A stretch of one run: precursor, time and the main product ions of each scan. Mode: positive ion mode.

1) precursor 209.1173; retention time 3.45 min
149.094|100
200.089|100
145.103|94
196.110|84
191.142|83
105.070|76
181.096|70
121.102|68
175.146|68
150.065|67

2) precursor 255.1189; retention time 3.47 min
255.122|100
172.097|80
243.094|37
236.084|35
89.066|31
216.074|29
217.083|29
115.041|28
205.032|28
96.016|28

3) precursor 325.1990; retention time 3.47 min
325.198|100
323.179|32
309.215|25
323.143|25
109.066|22
291.195|22
301.073|21
203.145|21
99.042|20
209.115|19

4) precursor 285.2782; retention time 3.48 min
285.279|100
252.172|35
109.065|35
137.056|35
224.137|35
222.153|34
243.150|34
175.064|34
248.138|34
161.096|33

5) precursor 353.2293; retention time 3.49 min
353.229|100
351.217|32
351.175|23
337.199|17
279.109|14
333.166|13
151.039|13
334.206|13
125.063|11
203.084|11

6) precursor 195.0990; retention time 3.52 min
195.099|100
135.043|48
167.008|37
164.059|36
173.066|36
176.081|35
162.048|34
149.098|31
184.068|31
148.048|31

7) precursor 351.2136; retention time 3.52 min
351.212|100
183.101|16
349.193|14
137.098|12
101.066|11
333.207|10
333.296|9
251.168|9
174.077|9
195.768|9

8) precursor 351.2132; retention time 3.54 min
351.212|100
261.073|19
93.067|18
349.198|17
333.299|16
212.132|14
251.094|13
335.224|13
235.100|13
267.086|12

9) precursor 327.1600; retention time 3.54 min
327.163|100
325.196|83
285.276|70
291.201|53
311.193|52
325.165|51
142.051|51
325.224|46
107.085|46
137.059|44

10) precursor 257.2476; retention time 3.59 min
257.250|100
241.179|47
93.076|34
171.113|29
223.180|28
111.044|26
103.073|25
224.158|24
127.040|23
223.137|23

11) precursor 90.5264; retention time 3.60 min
88.023|100
79.016|42
77.400|15

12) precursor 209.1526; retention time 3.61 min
209.155|100
165.128|96
191.105|68
120.061|62
133.101|62
105.070|62
123.119|59
179.073|58
191.146|54
193.090|50

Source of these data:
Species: Homo sapiens
MS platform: maXis
Study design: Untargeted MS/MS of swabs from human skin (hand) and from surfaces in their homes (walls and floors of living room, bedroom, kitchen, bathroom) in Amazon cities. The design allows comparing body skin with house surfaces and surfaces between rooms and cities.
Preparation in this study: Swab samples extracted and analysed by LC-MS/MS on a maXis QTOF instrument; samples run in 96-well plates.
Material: skin of right hand
Title: Amazon skin and environmental samples
Keywords: Amazon, skin, environment
Accession: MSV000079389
